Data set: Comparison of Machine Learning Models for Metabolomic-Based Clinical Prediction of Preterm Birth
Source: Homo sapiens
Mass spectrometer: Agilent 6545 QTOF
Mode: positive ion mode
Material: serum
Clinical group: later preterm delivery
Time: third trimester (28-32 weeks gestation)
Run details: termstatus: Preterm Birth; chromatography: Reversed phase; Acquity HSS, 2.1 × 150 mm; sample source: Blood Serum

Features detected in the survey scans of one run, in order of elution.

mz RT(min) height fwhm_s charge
261.070 4.78 6.8e2 3 -
861.996 4.78 6.2e2 10 -
251.125 4.79 4.4e3 8 1
209.115 4.79 3.8e3 4 1
830.477 4.79 1.6e3 14 2
405.759 4.79 1.5e3 8 2
838.978 4.79 6.8e2 11 -
179.068 4.79 2.6e3 16 -
122.096 4.79 6.2e2 8 -
790.953 4.79 6.0e2 14 2
311.124 4.80 1.2e3 3 -
300.133 4.80 1.1e3 3 -
561.311 4.80 9.0e2 4 -
189.050 4.80 7.0e2 3 -
685.356 4.80 6.2e2 3 -
161.058 4.80 2.4e3 3 -
211.144 4.80 1.7e3 2 -
642.870 4.80 6.7e2 11 2
895.015 4.81 1.1e3 12 1
165.089 4.81 1.9e3 3 -
197.079 4.81 1.9e3 3 -
122.059 4.81 1.7e3 3 -
260.139 4.81 1.4e3 3 -
941.544 4.81 1.2e3 14 2
886.011 4.81 1.1e3 10 2
249.109 4.82 3.2e3 6 1
272.186 4.82 2.5e3 3 1
698.406 4.82 8.3e2 13 2
676.669 4.82 6.2e2 3 3
242.211 4.82 5.8e2 3 -
315.157 4.82 4.4e3 3 2
181.084 4.82 2.2e3 8 -
950.549 4.82 1.1e3 12 -
591.357 4.83 3.9e3 3 -
315.687 4.83 3.6e3 3 2
788.466 4.83 1.9e3 15 -
95.086 4.83 8.3e2 5 -
429.268 4.83 6.6e2 3 -
349.150 4.84 2.5e3 3 2
629.313 4.84 1.6e3 3 1
